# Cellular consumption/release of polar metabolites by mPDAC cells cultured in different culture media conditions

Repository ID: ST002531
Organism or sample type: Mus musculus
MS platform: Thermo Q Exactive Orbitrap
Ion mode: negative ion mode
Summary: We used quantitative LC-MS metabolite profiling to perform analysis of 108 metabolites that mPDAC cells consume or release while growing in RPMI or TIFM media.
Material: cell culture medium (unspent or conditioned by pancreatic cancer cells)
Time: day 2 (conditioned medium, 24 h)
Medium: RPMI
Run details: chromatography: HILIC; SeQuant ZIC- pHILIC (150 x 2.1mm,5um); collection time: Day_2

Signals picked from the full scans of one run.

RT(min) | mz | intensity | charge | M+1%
10.34 | 403.008 | 1.8e5 | 1 | 22
10.34 | 151.081 | 1.3e5 | - | -
10.34 | 327.027 | 1.2e5 | - | -
10.34 | 188.964 | 8.9e4 | - | -
10.34 | 381.102 | 6.3e4 | - | -
10.34 | 250.078 | 4.8e4 | - | -
10.34 | 227.131 | 2.7e4 | - | -
10.34 | 128.998 | 2.6e4 | - | -
10.34 | 173.091 | 2.3e4 | - | -
10.34 | 265.150 | 2.2e4 | - | -
10.36 | 317.098 | 2.1e5 | - | -
10.36 | 131.036 | 1.9e5 | - | -
10.36 | 266.942 | 1.1e5 | - | -
10.36 | 151.047 | 1.1e5 | - | -
10.36 | 354.083 | 6.4e4 | - | -
10.36 | 500.058 | 4.6e4 | - | -
10.36 | 104.004 | 3.7e4 | - | -
10.36 | 281.100 | 3.6e4 | - | -
10.36 | 166.977 | 3.2e4 | - | -
10.36 | 465.160 | 3.1e4 | - | -
10.36 | 137.996 | 3.1e4 | - | -
10.36 | 157.052 | 3.0e4 | - | -
10.36 | 162.539 | 2.9e4 | - | -
10.36 | 115.947 | 2.8e4 | - | -
10.36 | 260.958 | 2.4e4 | - | -
10.36 | 137.941 | 2.2e4 | - | -
10.38 | 152.061 | 2.1e5 | - | -
10.38 | 326.030 | 1.7e5 | 1 | 23
10.38 | 146.053 | 1.7e5 | - | -
10.38 | 263.057 | 9.2e4 | - | -
10.38 | 146.055 | 6.9e4 | - | -
10.38 | 78.960 | 6.6e4 | - | -
10.38 | 324.027 | 6.5e4 | - | -
10.38 | 76.030 | 5.8e4 | - | -
10.38 | 75.029 | 5.1e4 | - | -
10.38 | 137.988 | 4.6e4 | - | -
10.38 | 504.183 | 4.0e4 | - | -
10.38 | 156.344 | 4.0e4 | - | -
10.38 | 667.921 | 3.7e4 | - | -
10.38 | 311.171 | 3.5e4 | - | -
10.38 | 187.063 | 3.0e4 | - | -
10.38 | 115.944 | 2.9e4 | - | -
10.38 | 312.354 | 2.6e4 | - | -
10.38 | 77.029 | 2.4e4 | - | -
10.38 | 115.940 | 2.2e4 | - | -
10.38 | 105.937 | 2.2e4 | - | -
10.38 | 81.552 | 2.1e4 | - | -
10.38 | 86.409 | 2.1e4 | - | -
10.38 | 78.090 | 2.0e4 | - | -
10.40 | 298.118 | 1.8e5 | - | -
10.40 | 106.070 | 1.6e5 | - | -
10.40 | 146.052 | 1.4e5 | - | -
10.40 | 102.057 | 1.3e5 | - | -
10.40 | 267.013 | 1.3e5 | - | -
10.40 | 149.057 | 9.8e4 | - | -
10.40 | 159.527 | 9.6e4 | - | -
10.40 | 470.177 | 8.7e4 | - | -
10.40 | 82.030 | 8.2e4 | - | -
10.40 | 499.169 | 5.6e4 | - | -
10.40 | 146.031 | 5.0e4 | - | -
10.40 | 516.135 | 5.0e4 | - | -
10.40 | 159.031 | 4.8e4 | - | -
10.40 | 78.036 | 4.5e4 | - | -
10.40 | 294.401 | 4.1e4 | - | -
10.40 | 188.464 | 3.6e4 | - | -
10.40 | 586.759 | 3.4e4 | - | -
10.40 | 216.296 | 3.2e4 | - | -
10.40 | 469.739 | 3.1e4 | - | -
10.40 | 130.846 | 2.8e4 | - | -
10.40 | 144.137 | 2.7e4 | - | -
10.40 | 255.038 | 2.6e4 | - | -
10.40 | 364.064 | 2.5e4 | - | -
10.40 | 74.206 | 2.3e4 | - | -
10.40 | 113.226 | 2.1e4 | - | -
10.40 | 179.925 | 2.1e4 | - | -
10.42 | 159.529 | 8.3e4 | - | -
10.42 | 226.096 | 8.0e4 | - | -
10.42 | 146.039 | 7.9e4 | - | -
10.42 | 494.152 | 6.3e4 | - | -
10.42 | 315.083 | 5.4e4 | - | -
10.42 | 335.043 | 5.0e4 | - | -
10.42 | 523.375 | 4.7e4 | - | -
10.42 | 279.083 | 4.2e4 | - | -
10.42 | 301.065 | 4.1e4 | - | -
10.42 | 250.990 | 3.8e4 | - | -
10.42 | 662.409 | 3.8e4 | - | -
10.42 | 146.023 | 3.4e4 | - | -
10.42 | 384.523 | 3.3e4 | - | -
10.42 | 256.743 | 3.3e4 | - | -
10.42 | 146.069 | 3.1e4 | - | -
10.42 | 258.040 | 3.0e4 | - | -
10.42 | 109.795 | 2.9e4 | - | -
10.42 | 227.529 | 2.5e4 | - | -
10.42 | 90.031 | 2.4e4 | - | -
10.42 | 88.799 | 2.4e4 | - | -
10.42 | 211.733 | 2.3e4 | - | -
10.42 | 638.233 | 2.2e4 | - | -
10.42 | 176.458 | 2.1e4 | - | -
10.42 | 829.245 | 2.1e4 | - | -
10.42 | 133.802 | 2.1e4 | - | -
10.42 | 82.637 | 2.1e4 | - | -
10.44 | 146.041 | 1.8e5 | - | -
10.44 | 193.046 | 1.5e5 | - | -
10.44 | 168.029 | 1.3e5 | - | -
10.44 | 151.074 | 1.3e5 | - | -
10.44 | 94.978 | 1.2e5 | - | -
10.44 | 342.082 | 9.3e4 | - | -
10.44 | 151.087 | 9.1e4 | - | -
10.44 | 147.044 | 8.1e4 | - | -
10.44 | 332.181 | 6.9e4 | - | -
10.44 | 146.056 | 4.9e4 | - | -
10.44 | 144.068 | 4.4e4 | - | -
10.44 | 521.151 | 4.3e4 | - | -
10.44 | 350.362 | 4.1e4 | - | -
10.44 | 168.752 | 3.6e4 | - | -
10.44 | 753.667 | 3.4e4 | - | -
10.44 | 142.052 | 3.4e4 | - | -
10.44 | 221.007 | 3.1e4 | - | -
10.44 | 541.273 | 2.6e4 | - | -
10.44 | 301.904 | 2.6e4 | - | -
10.44 | 237.871 | 2.3e4 | - | -
10.44 | 107.594 | 2.3e4 | - | -
10.44 | 115.603 | 2.3e4 | - | -
10.44 | 214.060 | 2.3e4 | - | -
10.44 | 119.947 | 2.2e4 | - | -
10.44 | 119.312 | 2.1e4 | - | -
10.44 | 411.491 | 2.1e4 | - | -
10.44 | 158.589 | 2.0e4 | - | -
10.44 | 96.132 | 2.0e4 | - | -
10.44 | 85.006 | 1.9e4 | - | -
10.44 | 98.940 | 1.9e4 | - | -
10.46 | 165.051 | 1.9e5 | - | -
10.46 | 193.066 | 1.5e5 | - | -
10.46 | 347.099 | 1.5e5 | - | -
10.46 | 151.083 | 9.3e4 | - | -
10.46 | 256.022 | 9.0e4 | - | -
10.46 | 85.013 | 8.5e4 | - | -
10.46 | 638.105 | 6.1e4 | - | -
10.46 | 293.101 | 4.9e4 | - | -
10.46 | 85.030 | 4.8e4 | - | -
10.46 | 213.039 | 4.1e4 | - | -
10.46 | 196.054 | 3.4e4 | - | -
10.46 | 92.470 | 3.3e4 | - | -
10.46 | 151.101 | 2.9e4 | - | -
10.46 | 188.418 | 2.8e4 | - | -
10.46 | 146.692 | 2.7e4 | - | -
10.46 | 99.418 | 2.7e4 | - | -
10.46 | 232.613 | 2.7e4 | - | -
10.46 | 271.321 | 2.7e4 | - | -
10.46 | 236.079 | 2.6e4 | - | -
10.46 | 506.356 | 2.5e4 | - | -
10.46 | 201.053 | 2.5e4 | - | -
10.46 | 88.794 | 2.3e4 | - | -
10.48 | 269.129 | 1.7e5 | - | -
10.48 | 136.100 | 1.3e5 | - | -
10.48 | 96.985 | 1.1e5 | - | -
10.48 | 154.052 | 8.6e4 | - | -
10.48 | 186.042 | 6.8e4 | - | -
10.48 | 334.000 | 6.3e4 | - | -
10.48 | 177.042 | 6.3e4 | - | -
10.48 | 151.049 | 6.1e4 | - | -
10.48 | 255.068 | 5.5e4 | - | -
10.48 | 369.081 | 3.5e4 | - | -
10.48 | 276.714 | 2.8e4 | - | -
10.48 | 123.990 | 2.6e4 | - | -
10.48 | 121.235 | 2.6e4 | - | -
10.48 | 395.750 | 2.4e4 | - | -
10.50 | 121.033 | 1.1e5 | - | -
10.50 | 149.317 | 2.7e4 | - | -
10.50 | 89.043 | 2.3e4 | - | -
10.52 | 119.018 | 2.1e5 | - | -
10.52 | 151.045 | 1.6e5 | - | -
10.52 | 288.116 | 6.3e4 | - | -
10.52 | 317.162 | 4.2e4 | - | -
10.52 | 179.106 | 3.2e4 | - | -
10.52 | 287.175 | 2.7e4 | - | -
10.52 | 104.413 | 2.2e4 | - | -
10.54 | 310.098 | 1.6e5 | - | -
10.54 | 189.042 | 6.5e4 | - | -
10.54 | 306.085 | 5.4e4 | - | -
10.54 | 305.081 | 5.2e4 | - | -
10.54 | 332.080 | 4.1e4 | - | -
10.54 | 523.383 | 3.2e4 | - | -
10.54 | 232.614 | 2.6e4 | - | -
10.54 | 326.015 | 2.4e4 | - | -
10.54 | 92.471 | 2.0e4 | - | -
10.56 | 469.132 | 2.5e4 | - | -
10.58 | 166.083 | 2.1e5 | - | -
10.58 | 136.028 | 1.5e5 | - | -
10.58 | 132.025 | 1.4e5 | - | -
10.58 | 136.057 | 1.1e5 | - | -
10.58 | 136.033 | 8.5e4 | - | -
10.58 | 132.017 | 5.4e4 | - | -
10.58 | 132.044 | 2.9e4 | - | -
10.58 | 224.270 | 2.2e4 | - | -
10.60 | 136.052 | 2.2e5 | - | -
10.60 | 136.060 | 1.7e5 | - | -
10.60 | 136.030 | 1.2e5 | - | -
10.60 | 136.036 | 1.1e5 | - | -
10.60 | 77.015 | 5.7e4 | - | -
10.60 | 865.180 | 4.7e4 | - | -
10.60 | 209.061 | 4.6e4 | - | -
10.60 | 159.585 | 3.9e4 | - | -
10.60 | 132.015 | 3.5e4 | - | -
10.60 | 369.979 | 3.3e4 | - | -
10.60 | 166.995 | 3.0e4 | - | -
10.60 | 149.996 | 2.8e4 | - | -
10.60 | 235.971 | 2.6e4 | - | -
10.60 | 85.182 | 2.3e4 | - | -
10.60 | 340.995 | 2.1e4 | - | -
10.60 | 162.539 | 2.1e4 | - | -
10.60 | 116.036 | 2.0e4 | - | -
10.62 | 137.042 | 1.8e5 | - | -
10.62 | 138.971 | 8.4e4 | - | -
10.62 | 454.113 | 8.2e4 | - | -
10.62 | 662.393 | 4.1e4 | - | -
10.62 | 287.052 | 4.0e4 | - | -
10.62 | 315.090 | 3.8e4 | - | -
10.62 | 335.028 | 3.7e4 | - | -
10.62 | 350.358 | 2.5e4 | - | -
10.62 | 134.866 | 2.4e4 | - | -
10.62 | 216.295 | 2.3e4 | - | -
10.62 | 541.271 | 1.9e4 | - | -
10.64 | 273.096 | 1.9e5 | - | -
10.64 | 118.034 | 1.6e5 | - | -
10.64 | 269.083 | 1.2e5 | - | -
10.64 | 179.031 | 1.1e5 | - | -
10.64 | 436.059 | 7.8e4 | - | -
10.64 | 191.021 | 6.9e4 | - | -
10.64 | 159.528 | 5.8e4 | - | -
10.64 | 133.028 | 5.3e4 | - | -
10.64 | 222.064 | 4.5e4 | - | -
10.64 | 339.043 | 3.4e4 | - | -
10.64 | 294.075 | 3.3e4 | - | -
10.64 | 167.059 | 2.9e4 | - | -
10.64 | 173.010 | 2.5e4 | - | -
10.64 | 74.201 | 2.0e4 | - | -
10.66 | 89.025 | 1.5e5 | 1 | 12
10.66 | 115.004 | 1.4e5 | - | -
10.66 | 88.041 | 1.1e5 | - | -
10.66 | 131.047 | 1.1e5 | - | -
10.66 | 154.013 | 8.1e4 | - | -
10.66 | 450.099 | 7.1e4 | - | -
10.66 | 317.061 | 6.7e4 | - | -
10.66 | 197.041 | 5.1e4 | - | -
10.66 | 220.028 | 4.2e4 | - | -
10.66 | 465.966 | 3.3e4 | - | -
10.66 | 240.019 | 2.8e4 | - | -
10.66 | 586.768 | 2.7e4 | - | -
10.66 | 116.026 | 2.4e4 | - | -
10.66 | 115.951 | 2.3e4 | - | -
10.66 | 506.349 | 2.0e4 | - | -
10.67 | 136.053 | 1.1e5 | - | -
10.67 | 123.038 | 6.8e4 | - | -
10.67 | 388.988 | 4.9e4 | - | -
10.67 | 320.997 | 4.9e4 | - | -
10.67 | 313.047 | 4.4e4 | - | -
10.67 | 335.044 | 3.5e4 | - | -
10.67 | 236.046 | 3.4e4 | - | -
10.67 | 476.095 | 2.8e4 | - | -
10.67 | 294.403 | 2.7e4 | - | -
10.67 | 337.002 | 2.3e4 | - | -
10.67 | 85.176 | 1.9e4 | - | -
10.69 | 311.011 | 1.7e5 | - | -
10.69 | 132.037 | 1.1e5 | - | -
10.69 | 196.039 | 7.4e4 | - | -
10.69 | 136.025 | 5.8e4 | - | -
10.69 | 306.997 | 4.9e4 | - | -
10.69 | 307.994 | 3.8e4 | - | -
10.69 | 187.026 | 3.4e4 | - | -
10.69 | 295.000 | 3.3e4 | - | -
10.69 | 157.052 | 2.9e4 | - | -
10.69 | 464.081 | 2.8e4 | - | -
10.69 | 199.956 | 2.6e4 | - | -
10.69 | 206.172 | 2.3e4 | - | -
10.69 | 224.286 | 2.1e4 | - | -
10.71 | 121.029 | 6.1e4 | - | -
10.71 | 490.203 | 3.5e4 | - | -
10.71 | 307.102 | 3.4e4 | - | -
10.71 | 75.037 | 3.0e4 | - | -
10.71 | 389.986 | 2.7e4 | - | -
10.71 | 136.018 | 2.4e4 | - | -
10.71 | 340.889 | 2.2e4 | - | -
10.73 | 363.986 | 1.1e5 | - | -
10.73 | 312.008 | 9.4e4 | - | -
10.73 | 128.046 | 8.7e4 | - | -
10.73 | 383.976 | 7.8e4 | - | -
10.73 | 198.020 | 7.7e4 | - | -
10.73 | 146.029 | 4.6e4 | - | -
10.73 | 117.058 | 4.4e4 | - | -
10.73 | 263.992 | 4.1e4 | - | -
10.73 | 94.993 | 3.7e4 | - | -
10.73 | 194.006 | 3.1e4 | - | -
10.73 | 137.051 | 2.9e4 | - | -
10.73 | 73.048 | 2.9e4 | - | -
10.73 | 136.087 | 2.6e4 | - | -
10.73 | 168.752 | 2.3e4 | - | -
10.73 | 113.037 | 2.0e4 | - | -
10.75 | 166.016 | 7.3e4 | - | -
10.75 | 285.021 | 5.0e4 | - | -
10.75 | 309.008 | 4.8e4 | - | -
10.75 | 277.966 | 4.5e4 | - | -
10.75 | 274.106 | 3.6e4 | - | -
10.75 | 94.972 | 3.5e4 | - | -
10.75 | 553.854 | 3.4e4 | - | -
10.75 | 362.999 | 3.1e4 | - | -
10.75 | 133.993 | 2.2e4 | - | -
10.75 | 227.130 | 2.2e4 | - | -
10.75 | 153.068 | 2.2e4 | - | -
10.75 | 294.402 | 2.0e4 | - | -
10.75 | 81.046 | 2.0e4 | - | -
10.75 | 233.976 | 1.9e4 | - | -
10.75 | 139.977 | 1.9e4 | - | -
10.77 | 181.038 | 8.4e4 | - | -
10.77 | 353.152 | 7.8e4 | - | -
10.77 | 181.053 | 5.4e4 | - | -
10.77 | 196.905 | 2.8e4 | - | -
10.77 | 312.016 | 2.7e4 | - | -
10.79 | 118.042 | 2.3e5 | - | -
10.79 | 175.026 | 2.1e5 | - | -
10.79 | 308.101 | 1.8e5 | 1 | 17
10.81 | 355.013 | 2.3e5 | 1 | 14
10.81 | 253.034 | 7.5e4 | - | -
10.81 | 332.862 | 3.1e4 | - | -
10.81 | 332.061 | 2.4e4 | - | -
10.81 | 120.249 | 2.2e4 | - | -
10.83 | 325.030 | 1.7e5 | - | -
10.83 | 432.991 | 1.0e5 | - | -
10.83 | 94.990 | 4.5e4 | - | -
10.83 | 311.064 | 2.5e4 | - | -
10.85 | 623.138 | 1.3e5 | - | -
10.85 | 320.014 | 6.6e4 | - | -
10.85 | 350.863 | 2.8e4 | - | -
10.85 | 645.118 | 2.7e4 | - | -
10.85 | 294.906 | 2.1e4 | - | -
10.87 | 180.062 | 1.8e5 | - | -
10.87 | 252.886 | 1.5e5 | - | -
10.87 | 134.037 | 9.9e4 | - | -
10.87 | 326.015 | 7.0e4 | - | -
10.87 | 336.901 | 5.8e4 | - | -
10.87 | 278.002 | 5.8e4 | - | -
10.87 | 122.968 | 5.6e4 | - | -
10.87 | 156.945 | 4.9e4 | - | -
10.87 | 184.969 | 4.6e4 | - | -
10.87 | 80.917 | 4.6e4 | - | -
10.87 | 300.979 | 4.3e4 | - | -
10.87 | 162.962 | 4.0e4 | - | -
10.87 | 211.933 | 3.8e4 | - | -
10.87 | 330.864 | 3.5e4 | - | -
10.87 | 287.914 | 3.4e4 | - | -
10.87 | 142.918 | 3.2e4 | - | -
10.87 | 334.000 | 2.9e4 | - | -
10.87 | 134.974 | 2.4e4 | - | -
10.89 | 281.013 | 8.1e4 | - | -
10.89 | 188.941 | 7.1e4 | - | -
10.89 | 258.923 | 6.2e4 | - | -
10.89 | 228.934 | 4.4e4 | - | -
10.89 | 210.093 | 3.4e4 | - | -
10.89 | 137.987 | 3.3e4 | - | -
10.89 | 188.094 | 3.3e4 | - | -
10.89 | 364.892 | 3.0e4 | - | -
10.89 | 274.882 | 2.1e4 | - | -
10.91 | 292.894 | 7.8e4 | - | -
10.91 | 166.959 | 6.9e4 | - | -
10.91 | 195.907 | 6.8e4 | - | -
10.91 | 298.916 | 4.3e4 | - | -
10.91 | 354.029 | 3.3e4 | - | -
10.91 | 135.031 | 3.1e4 | - | -
10.91 | 320.898 | 3.0e4 | - | -
10.91 | 341.112 | 2.3e4 | - | -
10.91 | 210.045 | 2.3e4 | - | -
10.91 | 326.030 | 2.2e4 | - | -
10.91 | 117.930 | 2.1e4 | - | -
10.91 | 201.115 | 1.9e4 | - | -
10.93 | 254.884 | 1.6e5 | - | -
10.93 | 233.926 | 1.2e5 | 1 | 12
10.93 | 116.929 | 1.2e5 | - | -
10.93 | 138.988 | 1.0e5 | - | -
10.93 | 272.885 | 8.9e4 | - | -
10.93 | 209.936 | 8.6e4 | - | -
10.93 | 296.040 | 8.2e4 | - | -
10.93 | 155.948 | 4.9e4 | - | -
10.93 | 140.920 | 4.0e4 | - | -
10.93 | 370.872 | 3.3e4 | - | -
10.93 | 403.008 | 3.2e4 | - | -
10.93 | 403.992 | 3.0e4 | - | -
10.93 | 406.906 | 2.7e4 | - | -
10.93 | 220.938 | 2.3e4 | - | -
10.93 | 212.930 | 2.2e4 | - | -
10.93 | 523.381 | 2.1e4 | - | -
10.93 | 203.058 | 2.0e4 | - | -
10.93 | 215.035 | 2.0e4 | - | -
10.95 | 286.914 | 1.9e5 | - | -
10.95 | 234.923 | 1.0e5 | - | -
10.95 | 288.911 | 8.1e4 | - | -
10.95 | 276.934 | 7.9e4 | - | -
10.95 | 172.951 | 5.1e4 | - | -
10.95 | 197.959 | 5.1e4 | - | -
10.95 | 236.955 | 5.1e4 | 1 | 28
10.95 | 312.901 | 3.7e4 | - | -
